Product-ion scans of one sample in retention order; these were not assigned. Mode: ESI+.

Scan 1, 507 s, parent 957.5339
very strong (above 50% of base peak): m/z 957.5323
medium (4-15%): m/z 186.0828 / 200.1020
weak (below 4%): m/z 244.1224 / 315.1822

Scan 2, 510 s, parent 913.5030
very strong (above 50% of base peak): m/z 913.5045
medium (4-15%): m/z 227.1230 / 271.1519 / 483.7383 / 624.0956
weak (below 4%): m/z 143.0865 / 272.1475 / 287.1499 / 463.2514 / 690.6785

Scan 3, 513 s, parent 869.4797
very strong (above 50% of base peak): m/z 869.4838
medium (4-15%): m/z 186.0887 / 200.1047 / 215.0854 / 230.1208 / 271.1476 / 382.1293 / 636.7294 / 728.7468 / 797.6916

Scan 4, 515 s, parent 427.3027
very strong (above 50% of base peak): m/z 427.3023
strong (15-50%): m/z 311.2971 / 327.8811 / 375.8766
medium (4-15%): m/z 233.9243 / 282.8848 / 323.8538 / 350.8609 / 357.8697 / 366.8789

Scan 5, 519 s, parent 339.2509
very strong (above 50% of base peak): m/z 339.2499
medium (4-15%): m/z 222.9065 / 244.9224 / 267.9131 / 269.9174 / 277.9094 / 285.8392 / 290.8961 / 295.9262 / 297.9064

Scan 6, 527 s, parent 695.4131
very strong (above 50% of base peak): m/z 695.4083
strong (15-50%): m/z 443.2386 / 693.3801
medium (4-15%): m/z 141.0500 / 184.0716 / 406.8791 / 467.0323 / 634.0609 / 639.3568 / 654.8445

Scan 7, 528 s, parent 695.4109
very strong (above 50% of base peak): m/z 695.4124
medium (4-15%): m/z 184.0725 / 263.2397 / 301.1724 / 369.1954 / 371.2115 / 417.2222 / 443.2399 / 552.5076 / 640.3461

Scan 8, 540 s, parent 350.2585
very strong (above 50% of base peak): m/z 350.2587
strong (15-50%): m/z 112.0274 / 231.1445
medium (4-15%): m/z 131.0003 / 223.0499 / 295.1941 / 313.2043 / 331.2156
weak (below 4%): m/z 149.0103 / 314.2075

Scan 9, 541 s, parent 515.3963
very strong (above 50% of base peak): m/z 350.2596
strong (15-50%): m/z 112.0275 / 223.0501 / 350.7606
medium (4-15%): m/z 231.1437 / 331.2168 / 351.2606 / 387.2424 / 515.3971
weak (below 4%): m/z 313.2058

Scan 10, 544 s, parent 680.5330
very strong (above 50% of base peak): m/z 353.2670
strong (15-50%): m/z 350.2606 / 354.2695 / 515.3956
medium (4-15%): m/z 231.1431 / 350.7593 / 515.8979
weak (below 4%): m/z 112.0255 / 351.2643 / 516.3983

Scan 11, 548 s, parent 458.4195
very strong (above 50% of base peak): m/z 313.2030 / 415.2369
strong (15-50%): m/z 295.1919 / 331.2175 / 416.2396 / 458.4247
medium (4-15%): m/z 131.0032 / 332.2162 / 369.2325 / 433.2485

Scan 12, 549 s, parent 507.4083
very strong (above 50% of base peak): m/z 342.2686 / 342.7707 / 343.2715
strong (15-50%): m/z 313.2722 / 343.7728 / 371.2654 / 372.2650 / 373.2607 / 389.2710 / 507.4039

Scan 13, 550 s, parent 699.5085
very strong (above 50% of base peak): m/z 373.2403 / 685.5063
strong (15-50%): m/z 135.0111 / 239.2352 / 335.2287 / 369.2328 / 534.3711 / 537.8950 / 686.5099 / 696.4126

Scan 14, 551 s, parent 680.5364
very strong (above 50% of base peak): m/z 350.2609 / 350.7618 / 353.2700 / 515.4006
strong (15-50%): m/z 231.1440 / 351.2615 / 354.2711 / 515.9014 / 516.4005
medium (4-15%): m/z 387.2428

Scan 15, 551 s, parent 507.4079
very strong (above 50% of base peak): m/z 342.2696 / 342.7714
strong (15-50%): m/z 207.0710 / 343.2712 / 371.2646 / 389.2813
medium (4-15%): m/z 313.2722 / 372.2718 / 373.2602 / 507.4074

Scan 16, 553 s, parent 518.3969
very strong (above 50% of base peak): m/z 350.2588 / 350.7607
strong (15-50%): m/z 231.1421 / 351.2607 / 515.3956 / 515.8969
medium (4-15%): m/z 223.0489 / 313.2051 / 331.2144 / 387.2425

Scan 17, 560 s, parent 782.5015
very strong (above 50% of base peak): m/z 782.4967
medium (4-15%): m/z 166.0951 / 184.0734 / 373.3703 / 647.1324 / 779.4775
weak (below 4%): m/z 354.2716 / 523.4872 / 762.9914 / 779.4319

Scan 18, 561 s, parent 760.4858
very strong (above 50% of base peak): m/z 760.4845
medium (4-15%): m/z 383.2757 / 757.9992 / 758.4940

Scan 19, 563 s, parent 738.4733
very strong (above 50% of base peak): m/z 738.4766
strong (15-50%): m/z 379.2795
medium (4-15%): m/z 380.2826 / 735.9887
weak (below 4%): m/z 372.8677 / 381.2923 / 384.2118 / 525.4718 / 735.4460 / 736.4729

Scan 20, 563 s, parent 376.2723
very strong (above 50% of base peak): m/z 376.2746
strong (15-50%): m/z 112.0295 / 223.0513 / 290.8948 / 308.9075 / 317.2070 / 321.2071 / 346.9088
medium (4-15%): m/z 301.9052 / 357.2526

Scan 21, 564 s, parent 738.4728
very strong (above 50% of base peak): m/z 738.4727
strong (15-50%): m/z 379.2816 / 380.2855
medium (4-15%): m/z 239.2526 / 381.2859 / 384.1941 / 441.2604 / 600.5316
weak (below 4%): m/z 398.3448 / 605.4535

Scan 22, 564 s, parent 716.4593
very strong (above 50% of base peak): m/z 716.4604
medium (4-15%): m/z 184.0735
weak (below 4%): m/z 355.2625 / 376.2737 / 448.8623 / 641.7215 / 713.9641 / 714.4689

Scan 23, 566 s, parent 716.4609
very strong (above 50% of base peak): m/z 716.4591
strong (15-50%): m/z 184.0724
weak (below 4%): m/z 301.1376 / 431.0510 / 461.1371 / 484.0657 / 536.1132 / 589.5615 / 632.4040 / 713.9460

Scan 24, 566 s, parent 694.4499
very strong (above 50% of base peak): m/z 694.4457
medium (4-15%): m/z 575.3125 / 611.7070
weak (below 4%): m/z 133.0816 / 265.1619 / 692.9272

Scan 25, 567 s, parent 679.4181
very strong (above 50% of base peak): m/z 679.4180
weak (below 4%): m/z 184.0695 / 219.1768 / 301.1750 / 323.1888 / 401.2338 / 435.2075 / 676.4069 / 676.9163 / 677.4059

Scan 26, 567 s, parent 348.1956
very strong (above 50% of base peak): m/z 348.1960
strong (15-50%): m/z 219.1749 / 335.1542
medium (4-15%): m/z 203.1432 / 220.1781 / 317.1429 / 336.1599
weak (below 4%): m/z 175.0247 / 259.1712 / 302.8877

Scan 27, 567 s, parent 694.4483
very strong (above 50% of base peak): m/z 694.4458
weak (below 4%): m/z 348.1922 / 529.0830 / 601.2862 / 612.7167 / 626.7389 / 646.0101 / 691.4562 / 691.5480 / 691.9382

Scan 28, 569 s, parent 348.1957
very strong (above 50% of base peak): m/z 219.1739 / 348.1949
strong (15-50%): m/z 317.1431 / 335.1533
medium (4-15%): m/z 203.1410 / 220.1781 / 277.0815 / 304.0833 / 328.8951 / 336.1535

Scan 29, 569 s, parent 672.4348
very strong (above 50% of base peak): m/z 672.4326
medium (4-15%): m/z 669.4191
weak (below 4%): m/z 225.0522 / 244.0874 / 338.0939 / 348.1922 / 546.3149 / 582.6776 / 631.9098 / 669.9361

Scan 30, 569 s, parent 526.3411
very strong (above 50% of base peak): m/z 348.1962 / 526.3409
strong (15-50%): m/z 219.1724 / 335.1534 / 348.6966 / 405.2143 / 435.2009
medium (4-15%): m/z 353.1701 / 406.1977 / 436.2104

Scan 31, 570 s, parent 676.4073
very strong (above 50% of base peak): m/z 672.4341 / 672.9348
strong (15-50%): m/z 673.4370 / 673.9332
medium (4-15%): m/z 537.5099 / 672.3264 / 674.4339
weak (below 4%): m/z 593.1555 / 624.1701 / 658.6263

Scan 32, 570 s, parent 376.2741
very strong (above 50% of base peak): m/z 376.2737
strong (15-50%): m/z 339.2191
medium (4-15%): m/z 112.0259 / 131.0023 / 149.0116 / 321.2090
weak (below 4%): m/z 223.0451 / 322.2112 / 340.2260 / 357.2299

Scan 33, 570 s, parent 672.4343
very strong (above 50% of base peak): m/z 672.4344
weak (below 4%): m/z 184.0801 / 318.1786 / 319.1904 / 339.2209 / 550.6787 / 573.8925 / 574.3880 / 669.9256 / 669.9577

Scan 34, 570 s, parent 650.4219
very strong (above 50% of base peak): m/z 650.4198
weak (below 4%): m/z 286.0710 / 390.3512 / 595.1815 / 603.8730 / 616.4877 / 623.4398 / 629.1531 / 647.4134 / 647.9365

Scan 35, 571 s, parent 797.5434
very strong (above 50% of base peak): m/z 339.2215 / 441.2519
strong (15-50%): m/z 321.2083 / 395.2481 / 442.2548 / 751.5356
medium (4-15%): m/z 322.2154 / 340.2254 / 357.2316 / 443.2593

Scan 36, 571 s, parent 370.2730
very strong (above 50% of base peak): m/z 370.2732
strong (15-50%): m/z 339.2209 / 368.2877
medium (4-15%): m/z 131.0007 / 223.0479 / 244.1530 / 321.2097 / 327.2144 / 345.2290 / 367.2822

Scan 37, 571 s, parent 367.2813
very strong (above 50% of base peak): m/z 367.2820
strong (15-50%): m/z 321.2126 / 339.2206
medium (4-15%): m/z 131.0006 / 149.0106 / 223.0492 / 238.1511 / 305.2374 / 345.2270 / 346.2376

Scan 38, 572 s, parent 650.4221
very strong (above 50% of base peak): m/z 650.4203
weak (below 4%): m/z 296.9529 / 301.7043 / 379.2805 / 524.4822 / 553.2489 / 593.1484 / 595.1556 / 647.9474 / 648.4449

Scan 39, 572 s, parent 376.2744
very strong (above 50% of base peak): m/z 376.2728
strong (15-50%): m/z 321.2087 / 339.2216
medium (4-15%): m/z 95.0847 / 112.0269 / 131.0018 / 149.0108 / 339.2944 / 340.2214 / 357.2354

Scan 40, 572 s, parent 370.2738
very strong (above 50% of base peak): m/z 370.2735
strong (15-50%): m/z 339.2229 / 368.2830
medium (4-15%): m/z 112.0271 / 131.0003 / 223.0474 / 244.1490 / 321.2111 / 322.2143 / 367.2796

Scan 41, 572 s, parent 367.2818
very strong (above 50% of base peak): m/z 367.2823
strong (15-50%): m/z 131.0033 / 244.1537
medium (4-15%): m/z 238.1516 / 309.2116 / 321.2050 / 327.2117 / 339.2205 / 364.7781 / 365.2771

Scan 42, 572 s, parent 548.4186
very strong (above 50% of base peak): m/z 244.1499 / 321.2103 / 370.2727 / 370.7747 / 376.2727 / 376.7725
strong (15-50%): m/z 223.0440 / 339.2192 / 419.1735 / 548.4226

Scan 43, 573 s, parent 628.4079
very strong (above 50% of base peak): m/z 628.4088
weak (below 4%): m/z 144.0945 / 199.1886 / 364.8397 / 449.2715 / 517.8005 / 553.2621 / 612.5258 / 625.4008 / 625.8902

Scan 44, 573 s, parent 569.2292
very strong (above 50% of base peak): m/z 569.2285
medium (4-15%): m/z 318.1226 / 335.8677 / 406.8762 / 435.8344 / 451.6858 / 473.7533 / 490.8464 / 523.8047 / 525.2072

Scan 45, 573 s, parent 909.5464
very strong (above 50% of base peak): m/z 553.2573
strong (15-50%): m/z 554.2606
medium (4-15%): m/z 555.2607
weak (below 4%): m/z 244.1407 / 409.4797 / 500.1958 / 551.7679 / 555.3583 / 556.2626 / 556.4177

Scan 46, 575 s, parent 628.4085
very strong (above 50% of base peak): m/z 628.4103
weak (below 4%): m/z 329.1879 / 461.0466 / 531.2039 / 553.2497 / 623.1234 / 625.4036 / 625.8933 / 625.9299 / 626.4155

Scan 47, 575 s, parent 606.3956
very strong (above 50% of base peak): m/z 606.3958
medium (4-15%): m/z 221.1378 / 263.1177 / 304.1553 / 377.2042 / 389.1586 / 463.2592 / 539.2136
weak (below 4%): m/z 572.7547 / 604.3560

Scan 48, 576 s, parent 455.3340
very strong (above 50% of base peak): m/z 455.3329
medium (4-15%): m/z 263.1203 / 289.0014 / 335.0474 / 368.8954 / 413.7554 / 433.3459 / 447.3546 / 452.3232 / 453.3208

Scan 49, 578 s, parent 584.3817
very strong (above 50% of base peak): m/z 584.3814
weak (below 4%): m/z 102.0662 / 112.0252 / 124.0827 / 243.1436 / 292.9123 / 472.2770 / 581.3690 / 581.8737 / 582.8749

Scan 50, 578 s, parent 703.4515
very strong (above 50% of base peak): m/z 659.2871 / 660.2884
strong (15-50%): m/z 661.2914 / 703.4606
medium (4-15%): m/z 184.0738 / 337.2700 / 551.4962 / 563.5048 / 564.5454 / 662.2950

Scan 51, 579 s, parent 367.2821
very strong (above 50% of base peak): m/z 367.2809
medium (4-15%): m/z 147.1163 / 229.1427 / 238.1521 / 288.1161 / 315.0786 / 323.8722 / 337.2009 / 364.7749 / 365.1442

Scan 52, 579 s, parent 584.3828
very strong (above 50% of base peak): m/z 584.3807
weak (below 4%): m/z 239.9262 / 307.1479 / 373.2738 / 393.0904 / 526.2911 / 562.7606 / 581.3698 / 581.8638 / 582.4309

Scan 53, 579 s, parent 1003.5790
very strong (above 50% of base peak): m/z 659.2865
strong (15-50%): m/z 660.2878
medium (4-15%): m/z 367.2813 / 661.2914 / 828.4228 / 1003.5770
weak (below 4%): m/z 368.2837 / 659.7880 / 665.7831 / 828.9238

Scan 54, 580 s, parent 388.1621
very strong (above 50% of base peak): m/z 364.7737 / 376.6533
strong (15-50%): m/z 147.1183 / 356.1418 / 365.1433 / 365.2745 / 368.1463 / 368.6617 / 377.1542 / 380.1721

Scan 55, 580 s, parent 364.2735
very strong (above 50% of base peak): m/z 364.2735
strong (15-50%): m/z 327.2214
medium (4-15%): m/z 112.0261 / 130.9990 / 147.1173 / 223.0489 / 247.1520 / 309.2076 / 345.2317 / 356.1442

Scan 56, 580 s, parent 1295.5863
very strong (above 50% of base peak): m/z 659.2869
strong (15-50%): m/z 660.2888
medium (4-15%): m/z 661.2930 / 977.4346 / 977.9331 / 978.4366 / 1295.5835
weak (below 4%): m/z 662.2929 / 677.2964 / 978.9386

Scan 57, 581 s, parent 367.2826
very strong (above 50% of base peak): m/z 367.2823
medium (4-15%): m/z 131.0020 / 309.2114 / 327.2224 / 345.2292 / 364.2717 / 364.7739 / 365.2766
weak (below 4%): m/z 147.1143 / 310.2115

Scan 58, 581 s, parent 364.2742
very strong (above 50% of base peak): m/z 364.2737
strong (15-50%): m/z 112.0274 / 131.0004 / 223.0481 / 309.2102 / 327.2205 / 345.2300
medium (4-15%): m/z 149.0119 / 238.1505 / 328.2219

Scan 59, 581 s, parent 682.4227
very strong (above 50% of base peak): m/z 682.4233
strong (15-50%): m/z 147.1161 / 339.2823 / 367.2813 / 510.2730 / 582.2430 / 638.3088
medium (4-15%): m/z 510.7837 / 597.1519 / 637.2969

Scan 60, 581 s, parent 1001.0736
very strong (above 50% of base peak): m/z 659.2858
strong (15-50%): m/z 660.2869
medium (4-15%): m/z 367.2792 / 368.2865 / 661.2910
weak (below 4%): m/z 659.7826 / 666.2889 / 828.4254 / 828.9185 / 829.4271

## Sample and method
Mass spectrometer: maXis
Time: baseline (visit 1)
Clinical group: chronic periodontitis
Method: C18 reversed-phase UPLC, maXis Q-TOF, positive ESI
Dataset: Periodontitis
